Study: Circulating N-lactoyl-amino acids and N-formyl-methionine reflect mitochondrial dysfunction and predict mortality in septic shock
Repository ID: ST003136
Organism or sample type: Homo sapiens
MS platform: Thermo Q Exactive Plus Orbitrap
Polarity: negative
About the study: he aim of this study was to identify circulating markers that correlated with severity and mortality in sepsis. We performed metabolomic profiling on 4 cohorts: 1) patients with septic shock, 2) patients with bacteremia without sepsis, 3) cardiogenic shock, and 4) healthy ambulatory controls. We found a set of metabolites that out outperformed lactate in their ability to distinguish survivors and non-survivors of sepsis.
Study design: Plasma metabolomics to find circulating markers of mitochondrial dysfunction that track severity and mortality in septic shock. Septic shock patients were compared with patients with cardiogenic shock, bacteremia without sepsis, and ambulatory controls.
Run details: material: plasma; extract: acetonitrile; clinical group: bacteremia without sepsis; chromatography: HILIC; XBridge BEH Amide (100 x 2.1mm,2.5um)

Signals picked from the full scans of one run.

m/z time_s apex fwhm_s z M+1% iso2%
341.192 490 1.1e5 12 1 14 -
107.046 490 1.0e5 72 - - -
146.095 490 8.2e4 12 - - -
267.094 490 6.7e4 16 - - -
95.980 490 3.7e4 101 - - -
363.034 490 3.4e4 19 - - -
331.182 490 3.1e4 10 - - -
279.073 490 3.1e4 9 - - -
265.057 492 3.5e5 15 1 6 -
347.060 492 1.1e5 21 - - -
320.063 492 9.0e4 12 - - -
243.075 492 5.8e4 16 - - -
229.080 492 4.3e4 17 - - -
369.042 492 3.7e4 20 - - -
203.057 492 3.6e4 20 - - -
123.902 492 3.5e4 136 - - -
361.111 492 3.4e4 11 - - -
115.921 492 3.0e4 15 - - -
227.101 493 2.1e5 30 1 10 -
72.993 493 9.3e4 494 - - -
247.166 493 5.0e4 10 - - -
281.031 493 4.2e4 17 - - -
241.086 493 3.7e4 25 - - -
309.105 493 3.6e4 16 - - -
397.041 493 3.1e4 19 - - -
385.016 494 8.9e4 20 - - -
278.000 494 3.8e4 50 - - -
429.063 494 3.5e4 20 - - -
467.019 495 3.1e4 26 - - -
294.179 497 3.3e4 236 - - -
233.924 500 3.2e4 60 - - -
232.902 503 5.2e4 190 - - -
161.093 503 3.0e4 29 - - -
288.909 504 3.1e4 62 - - -
292.946 505 5.1e4 64 - - -
298.932 516 1.9e5 223 - - -
173.129 516 5.2e4 11 - - -
276.950 517 5.4e4 211 - - -
116.960 517 3.1e4 135 - - -
456.846 517 3.0e4 52 - - -
200.945 518 3.0e4 163 - - -
254.913 519 7.7e4 316 - - -
345.015 521 3.4e4 25 - - -
358.870 522 3.5e4 68 - - -
320.914 523 5.5e4 51 - - -
302.948 523 3.1e4 174 - - -
114.936 524 3.4e4 231 - - -
191.011 527 8.5e4 30 - - -
191.039 528 3.9e4 88 - - -
112.040 532 8.5e4 161 - - -
191.011 536 7.5e4 28 - - -
248.023 536 4.1e4 74 - - -
479.928 536 3.8e4 67 - - -
191.108 536 3.6e4 67 - - -
73.030 537 5.3e5 15 - - -
190.036 537 5.0e5 94 - - -
88.988 537 4.6e5 121 - - -
103.040 537 3.1e5 121 - - -
191.012 537 7.0e4 9 - - -
300.005 538 8.9e4 58 - - -
344.023 538 6.2e4 63 - - -
293.997 538 4.4e4 55 - - -
116.983 538 4.0e4 110 - - -
288.950 538 3.2e4 70 - - -
313.004 538 3.1e4 76 - - -
294.993 542 1.4e5 65 - - -
590.004 542 3.2e4 67 - - -
461.965 543 9.4e4 74 - - -
508.001 543 7.7e4 71 - - -
710.979 543 5.5e4 42 - - -
605.895 543 4.2e4 62 - - -
543.968 543 4.2e4 65 - - -
539.948 543 3.5e4 48 - - -
463.954 545 2.8e5 67 1 15 -
561.931 545 9.0e4 56 - - -
583.913 545 8.9e4 69 - - -
477.938 545 3.0e4 62 - - -
567.939 546 5.9e4 71 - - -
86.001 546 4.9e4 58 - - -
240.007 546 3.1e4 65 - - -
830.937 548 3.4e4 46 - - -
73.030 550 5.3e5 5 - - -
688.997 550 6.2e4 37 - - -
196.895 550 5.9e4 98 - - -
96.960 552 2.6e5 149 - - -
485.936 552 1.1e5 66 - - -
165.019 552 5.7e4 397 - - -
501.910 552 3.0e4 62 - - -
119.035 553 6.6e5 175 - - -
346.000 553 4.8e5 61 - - -
200.986 553 2.4e5 133 1 9 -
425.998 553 2.2e5 64 1 15 -
343.978 553 1.5e5 61 - - -
465.990 553 5.9e4 63 - - -
372.970 553 3.9e4 64 - - -
255.881 553 3.1e4 70 - - -
344.204 555 3.1e4 15 - - -
191.012 556 6.5e4 17 - - -
103.920 556 3.9e4 61 - - -
191.011 559 7.6e4 82 - - -
273.891 560 1.1e5 73 - - -
808.956 561 3.0e4 44 - - -
175.946 562 5.3e4 272 - - -
74.025 567 6.7e4 23 - - -
176.944 573 3.8e4 276 - - -
198.983 574 7.2e4 268 - - -
237.091 575 3.0e4 254 - - -
191.013 579 5.3e4 39 - - -
74.025 585 7.0e4 103 - - -
78.959 587 7.3e5 9 - - -
82.954 588 3.9e4 198 - - -
78.959 593 8.1e5 27 - - -
119.035 597 6.2e5 239 - - -
294.906 604 4.3e4 238 - - -
380.935 611 7.0e4 169 - - -
278.932 615 6.8e4 257 - - -
78.959 624 6.7e5 44 - - -
278.000 631 3.9e4 86 - - -
247.990 656 4.3e4 76 - - -
122.025 658 5.6e4 12 - - -
364.961 662 1.0e5 231 - - -
446.964 662 3.5e4 159 - - -
360.935 663 4.8e4 185 - - -
223.020 665 1.6e5 382 - - -
263.012 665 8.9e4 257 - - -
316.888 665 2.9e4 162 - - -
256.950 666 8.5e4 261 - - -
122.025 667 6.3e4 7 - - -
345.015 667 4.6e4 157 - - -
78.959 680 6.5e5 12 - - -
276.895 682 6.5e4 218 - - -
74.025 688 7.1e4 67 - - -
396.854 689 3.2e4 149 - - -
305.023 692 7.0e4 314 - - -
196.895 693 6.3e4 111 - - -
191.011 700 5.2e4 39 - - -
78.959 704 6.2e5 9 - - -
312.891 704 1.2e5 123 - - -
174.947 705 8.8e5 50 - - -
246.950 706 1.1e5 233 - - -
191.011 706 5.2e4 67 - - -
191.012 708 4.2e4 22 - - -
234.914 709 2.3e5 128 - - -
330.902 710 1.0e5 124 - - -
91.030 716 1.4e5 16 - - -
253.924 716 4.0e4 126 - - -
78.959 731 5.5e5 30 - - -
191.013 731 4.8e4 24 - - -
116.983 735 3.5e4 182 - - -
348.912 738 3.4e4 126 - - -
252.924 746 3.8e5 132 - - -
344.005 748 7.5e4 174 - - -
92.035 754 7.3e5 371 - - -
174.947 755 7.9e5 16 - - -
91.030 755 1.3e5 20 - - -
191.013 761 3.1e4 24 - - -
78.959 765 4.3e5 70 - - -
143.916 768 1.1e5 110 - - -
174.947 769 6.6e5 59 - - -
91.030 769 1.2e5 18 - - -
173.957 779 4.9e5 207 - - -
135.030 794 9.2e4 24 - - -
91.030 797 1.2e5 12 - - -
77.016 802 3.8e4 391 - - -
255.880 804 5.3e4 100 - - -
273.891 808 1.5e5 99 - - -
351.869 808 3.5e4 55 - - -
91.030 809 1.3e5 11 - - -
173.957 814 5.4e5 33 - - -
91.030 815 1.2e5 13 - - -
274.891 818 3.1e4 47 - - -
135.030 822 8.2e4 17 - - -
234.976 829 1.9e5 149 - - -
236.971 829 5.3e4 123 - - -
172.950 830 4.4e4 45 - - -
135.030 834 8.1e4 70 - - -
183.016 835 4.7e4 198 - - -
172.950 836 5.1e4 16 - - -
91.030 840 1.4e5 18 - - -
293.176 846 4.1e5 10 1 19 -
467.141 846 6.8e4 9 1 27 -
141.020 848 3.9e4 7 - - -
185.155 850 3.0e4 7 - - -
91.030 851 3.2e5 10 - - -
116.934 851 2.9e4 32 - - -
265.148 852 1.8e5 4 - - -
220.971 852 1.5e5 110 - - -
271.228 852 4.4e4 8 - - -
246.958 852 3.8e4 143 - - -
213.186 852 3.1e4 8 - - -
325.184 853 2.4e5 5 - - -
311.169 853 2.0e5 5 - - -
227.202 853 1.2e5 5 - - -
241.217 853 8.4e4 5 - - -
122.025 853 7.8e4 191 - - -
297.243 853 4.9e4 5 - - -
299.259 853 3.9e4 6 - - -
118.041 855 1.6e5 21 - - -
130.041 855 1.3e5 9 - - -
120.057 855 1.1e5 17 - - -
